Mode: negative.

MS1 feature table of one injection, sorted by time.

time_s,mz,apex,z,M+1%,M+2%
156,612.168,5.1e0,-,-,-
157,113.020,5.1e0,-,-,-
157,118.997,5.1e0,-,-,-
157,101.944,6.1e0,-,-,-
159,262.866,5.1e0,-,-,-
160,156.068,1.9e1,-,-,-
160,117.930,6.1e0,-,-,-
160,376.048,3.2e1,-,-,-
160,467.007,1.2e1,-,-,-
161,175.061,7.2e0,-,-,-
162,134.992,7.1e0,-,-,-
164,173.873,1.0e1,-,-,-
165,162.986,5.1e0,-,-,-
165,132.867,5.1e0,-,-,-
165,153.061,4.1e0,-,-,-
166,138.053,2.4e1,-,-,-
166,508.088,1.8e1,-,-,-
166,127.872,4.1e0,-,-,-
167,137.010,3.8e1,-,-,-
167,116.928,3.5e1,-,-,-
167,102.946,1.7e1,-,-,-
168,315.106,1.6e1,-,-,-
168,145.930,6.1e0,-,-,-
168,101.946,4.1e0,-,-,-
169,137.008,4.9e1,-,-,-
169,183.012,1.8e1,-,-,-
169,146.934,1.2e1,-,-,-
169,125.869,4.1e0,-,-,-
171,118.993,1.0e1,-,-,-
171,123.898,4.1e0,-,-,-
171,178.976,7.1e0,-,-,-
172,359.098,3.1e1,-,-,-
173,197.042,4.4e1,-,-,-
173,172.836,5.5e0,-,-,-
174,117.925,5.1e0,-,-,-
174,178.976,7.1e0,-,-,-
174,145.930,5.1e0,-,-,-
175,593.182,2.6e1,-,-,-
175,116.925,3.4e1,-,-,-
175,173.870,9.1e0,-,-,-
175,112.983,5.1e0,-,-,-
176,534.165,3.3e1,-,-,-
176,103.919,8.1e0,-,-,-
176,134.868,6.1e0,-,-,-
176,101.934,4.1e0,-,-,-
177,465.064,4.1e0,-,-,-
178,103.924,1.0e1,-,-,-
178,611.127,1.2e1,-,-,-
178,620.980,4.1e0,-,-,-
179,103.920,8.1e0,-,-,-
180,472.149,1.3e1,-,-,-
180,218.861,8.1e0,-,-,-
180,132.869,1.1e1,-,-,-
180,157.971,8.8e0,-,-,-
180,101.020,4.1e0,-,-,-
182,152.891,5.5e0,-,-,-
183,183.014,1.4e1,-,-,-
184,115.923,7.1e0,-,-,-
184,125.872,6.1e0,-,-,-
185,102.951,1.9e1,-,-,-
185,162.895,1.1e1,-,-,-
185,135.907,6.1e0,-,-,-
185,408.039,3.2e1,-,-,-
185,123.901,4.1e0,-,-,-
187,162.983,1.1e1,-,-,-
187,170.831,9.1e0,-,-,-
187,262.865,5.1e0,-,-,-
188,136.859,5.6e0,-,-,-
188,103.920,1.0e1,-,-,-
189,102.948,2.4e1,-,-,-
190,102.950,2.0e1,-,-,-
190,361.059,1.6e1,-,-,-
191,146.940,1.1e1,-,-,-
191,178.977,5.1e0,-,-,-
191,183.011,1.9e1,-,-,-
192,624.044,5.2e1,-,-,-
192,153.018,5.2e1,-,-,-
192,108.019,1.9e1,-,-,-
193,385.107,3.5e1,-,-,-
193,430.979,1.5e1,-,-,-
193,203.083,5.1e1,1,14,-
194,116.048,8.1e0,-,-,-
194,136.865,5.1e0,-,-,-
194,172.830,9.1e0,-,-,-
195,165.905,5.1e0,-,-,-
195,116.927,3.4e1,-,-,-
196,507.193,7.1e0,-,-,-
196,323.132,8.8e0,-,-,-
197,102.952,2.1e1,-,-,-
197,132.866,8.1e0,-,-,-
197,195.063,1.5e1,-,-,-
197,206.968,8.1e0,-,-,-
198,767.148,3.5e1,-,-,-
198,751.210,1.6e1,-,-,-
198,146.933,8.1e0,-,-,-
198,766.134,5.4e1,-,-,-
198,713.214,4.2e1,-,-,-
198,173.870,8.8e0,-,-,-
201,102.946,2.0e1,-,-,-
201,116.930,3.1e1,-,-,-
